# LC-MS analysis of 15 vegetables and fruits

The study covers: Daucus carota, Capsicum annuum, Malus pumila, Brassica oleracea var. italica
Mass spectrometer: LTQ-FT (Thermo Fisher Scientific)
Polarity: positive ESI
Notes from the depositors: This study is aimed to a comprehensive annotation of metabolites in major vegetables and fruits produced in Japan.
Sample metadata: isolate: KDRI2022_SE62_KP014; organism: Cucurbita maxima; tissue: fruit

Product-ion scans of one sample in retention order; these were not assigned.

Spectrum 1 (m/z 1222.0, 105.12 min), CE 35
peak_mz;rel. int.
1089.9;999
1221.9;646
989.9;443
1090.9;207
978.0;206
877.9;178
890.0;142
978.9;92
991.0;85
778.0;82
878.9;67
766.0;57
891.0;30
779.1;28
865.9;27
1070.0;24
858.1;22

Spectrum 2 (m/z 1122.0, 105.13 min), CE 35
peak_mz;rel. int.
989.9;999
1122.0;477
889.9;316
878.0;251
991.0;214
778.0;184
879.0;87
891.1;52
765.9;47
790.1;45
779.0;44
970.0;39
666.0;32
767.0;32
678.0;31
858.0;23

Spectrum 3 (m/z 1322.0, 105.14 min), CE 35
peak_mz;rel. int.
1321.9;999
1189.9;971
1089.9;708
989.9;323
977.9;250
1077.9;235
878.0;168
1191.1;167
1091.0;124
979.1;82
1079.0;69
991.0;47
765.9;46
879.0;40
866.0;39
1170.0;32
965.9;31
778.0;25

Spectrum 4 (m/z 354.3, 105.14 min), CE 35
peak_mz;rel. int.
313.2;999
330.9;284
295.1;52
267.0;49

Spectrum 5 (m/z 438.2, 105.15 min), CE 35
peak_mz;rel. int.
420.0;999
397.0;377
366.6;255
429.3;252
417.3;214
349.0;200
297.3;191
393.3;187
296.5;142
379.9;105
423.1;102
367.8;97
336.1;97
308.0;74
407.6;73
430.0;72
369.2;68
349.9;63

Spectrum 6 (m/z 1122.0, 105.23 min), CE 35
peak_mz;rel. int.
989.9;999
1121.8;574
890.0;348
878.0;274
991.0;165
778.0;136
879.0;84
790.0;56
891.0;52
779.0;44
678.1;41
765.9;41
666.1;40
969.9;34
758.0;25
858.1;25
767.0;21

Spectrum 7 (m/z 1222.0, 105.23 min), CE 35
peak_mz;rel. int.
1089.9;999
1221.9;777
990.0;537
877.9;256
1090.9;232
977.9;226
890.0;189
991.0;97
978.9;83
778.0;80
879.0;56
765.9;46
865.8;42
1070.0;38
746.0;33
891.1;31
867.0;31
778.8;25

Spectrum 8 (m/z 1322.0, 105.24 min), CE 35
peak_mz;rel. int.
1189.9;999
1321.9;959
1089.9;764
990.0;330
977.9;293
1077.9;218
1190.9;210
878.0;183
1091.0;153
979.0;81
1079.0;63
991.1;62
765.9;56
865.9;49
879.0;49
1169.9;41
965.9;39
1070.0;38

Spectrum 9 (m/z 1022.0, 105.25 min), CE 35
peak_mz;rel. int.
890.0;999
1022.1;389
778.0;337
891.0;243
790.0;205
678.1;79
870.1;61
666.1;60
779.0;57
667.2;50
758.0;25
679.0;21

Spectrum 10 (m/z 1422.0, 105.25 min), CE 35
peak_mz;rel. int.
1421.9;999
1189.9;603
1290.0;581
1089.9;353
1077.9;230
978.0;193
1177.9;105
1079.0;69
1191.1;69
877.9;55
1291.1;48
865.9;45
965.9;39
766.0;33
867.0;28
1090.8;27
1170.1;19
1178.8;18

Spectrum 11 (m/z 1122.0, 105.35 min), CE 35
peak_mz;rel. int.
990.0;999
1122.0;654
890.0;329
878.0;245
991.0;194
778.0;175
891.0;85
765.9;80
879.1;72
678.0;54
789.9;52
969.9;42
779.1;41
666.1;34
758.0;24
566.1;23

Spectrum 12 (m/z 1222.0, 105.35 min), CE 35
peak_mz;rel. int.
1090.0;999
1221.9;725
989.9;500
977.9;248
878.0;245
1091.0;204
889.9;159
991.0;107
778.0;85
979.0;83
879.0;62
865.9;41
765.9;37
891.0;36
767.0;34
666.0;28
1069.9;25
554.2;20

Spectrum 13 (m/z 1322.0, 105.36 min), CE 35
peak_mz;rel. int.
1321.8;999
1189.9;948
1090.0;751
990.0;381
977.9;245
1190.9;217
1077.9;196
878.0;170
1091.0;119
766.1;80
979.0;75
990.9;66
1078.9;61
866.0;56
958.1;32
1170.1;28
879.0;27
778.1;24

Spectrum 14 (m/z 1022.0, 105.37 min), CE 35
peak_mz;rel. int.
890.0;999
1022.0;516
777.9;310
891.1;226
790.0;170
779.0;103
678.0;95
665.9;61
869.9;45
791.0;44
566.2;35
758.1;23
555.0;21
667.0;20

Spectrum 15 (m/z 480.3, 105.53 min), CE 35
peak_mz;rel. int.
389.8;999
460.2;854
434.9;623
471.6;586
407.5;566
473.8;553
437.1;344
318.7;257
450.9;246
444.6;217
406.8;164
410.5;150
390.9;115
461.9;87

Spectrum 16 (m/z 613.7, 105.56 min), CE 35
peak_mz;rel. int.
507.5;999

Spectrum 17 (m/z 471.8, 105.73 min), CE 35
peak_mz;rel. int.
272.9;999
458.2;440
454.1;327
411.0;278

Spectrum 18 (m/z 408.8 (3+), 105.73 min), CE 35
peak_mz;rel. int.
318.8;999
364.0;257
390.8;188
365.0;171
157.0;125
319.9;77
418.6;53
380.8;44
391.5;39
413.0;35
379.6;33
385.3;31
274.9;28
367.7;26

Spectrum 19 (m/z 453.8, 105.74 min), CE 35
peak_mz;rel. int.
363.8;999
435.7;239
412.7;210
409.2;161
379.9;62
364.8;49
397.6;33
373.8;28
434.8;28

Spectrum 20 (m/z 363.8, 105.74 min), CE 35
peak_mz;rel. int.
318.7;999
319.8;301
345.9;232
333.8;208
350.4;181
343.0;120
328.1;113
308.2;71
273.8;71
345.2;31

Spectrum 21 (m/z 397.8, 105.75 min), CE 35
peak_mz;rel. int.
377.8;999
397.5;829
280.2;737
356.6;702
379.1;687
275.3;570
310.2;480
379.9;320
225.1;224

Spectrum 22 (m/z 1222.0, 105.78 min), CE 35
peak_mz;rel. int.
1090.0;999
1222.0;764
990.0;700
878.0;686
978.0;392
890.0;295
778.1;204
1091.0;174
1070.0;106
765.7;103
555.0;98
978.7;92
991.3;62
725.7;61
766.9;46
546.1;44
957.8;37
866.3;31

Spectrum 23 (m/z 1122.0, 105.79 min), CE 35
peak_mz;rel. int.
990.0;999
1121.8;597
890.0;482
778.0;468
877.9;273
991.1;140
667.2;102
774.2;92
865.4;70
786.5;65
970.1;64
891.1;46
878.9;32
603.8;30
790.0;25

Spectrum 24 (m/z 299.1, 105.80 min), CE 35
peak_mz;rel. int.
281.0;999
122.9;168
243.0;153
270.8;91
282.0;49

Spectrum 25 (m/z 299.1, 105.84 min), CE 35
peak_mz;rel. int.
281.1;999
254.2;194
257.8;187
272.3;117
199.1;73

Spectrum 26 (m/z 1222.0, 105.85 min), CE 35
peak_mz;rel. int.
1089.9;999
1222.0;721
989.9;390
978.0;277
878.0;159
1090.9;144
889.9;141
978.9;108
991.0;107
866.3;74
778.0;71
1069.8;62
779.2;58
766.0;31
678.3;30
666.0;26
879.0;23
646.2;23

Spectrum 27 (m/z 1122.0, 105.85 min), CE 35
peak_mz;rel. int.
989.9;999
889.9;564
1121.8;450
878.0;315
878.8;104
777.8;54
991.1;51
880.1;46
970.0;44
890.8;42
666.2;30

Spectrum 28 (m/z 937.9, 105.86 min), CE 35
peak_mz;rel. int.
431.4;999
919.9;877

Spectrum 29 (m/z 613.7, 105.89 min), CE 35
peak_mz;rel. int.
597.0;999
595.4;484
331.2;294
519.7;267

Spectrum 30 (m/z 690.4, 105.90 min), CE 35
peak_mz;rel. int.
672.4;999
442.1;734
241.0;499

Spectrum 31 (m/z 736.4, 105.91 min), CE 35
peak_mz;rel. int.
713.4;999
709.3;854
721.9;404

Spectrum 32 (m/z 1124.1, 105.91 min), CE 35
peak_mz;rel. int.
1076.8;999
1036.7;990
668.1;316

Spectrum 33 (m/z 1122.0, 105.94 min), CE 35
peak_mz;rel. int.
989.9;999
1122.0;840
890.0;452
878.0;410
777.9;257
990.8;176
879.0;173
778.9;101
969.9;94
766.1;75
1103.8;73
555.1;67
891.0;62
678.1;54
857.9;51
686.8;49
666.9;44
790.0;35

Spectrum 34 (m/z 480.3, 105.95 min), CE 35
peak_mz;rel. int.
389.9;999
318.9;656
457.7;407
432.8;309
470.4;184
435.7;125
352.8;106
391.0;96

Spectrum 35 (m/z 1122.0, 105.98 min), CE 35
peak_mz;rel. int.
990.0;999
1122.1;688
878.0;334
890.0;282
990.8;192
778.3;123
858.0;119
667.7;110
655.1;99
677.9;85
768.5;79
891.0;59
779.0;44
870.2;39
1061.0;33
534.3;26

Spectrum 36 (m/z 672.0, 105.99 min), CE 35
peak_mz;rel. int.
573.9;999
397.0;738
495.3;656

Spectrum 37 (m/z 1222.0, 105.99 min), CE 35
peak_mz;rel. int.
1089.9;999
1221.8;506
1185.3;254
989.6;223
978.4;208
890.3;183
886.8;162
991.0;141
778.2;110
857.8;105
667.2;101
534.2;78
1222.4;77
877.6;66

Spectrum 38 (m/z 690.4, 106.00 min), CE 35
peak_mz;rel. int.
690.6;999
689.1;350

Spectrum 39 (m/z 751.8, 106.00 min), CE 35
peak_mz;rel. int.
729.1;999
477.3;976
681.6;759

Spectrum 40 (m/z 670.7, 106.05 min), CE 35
peak_mz;rel. int.
654.9;999
624.3;825
650.5;379
625.9;304
661.1;249
652.2;208
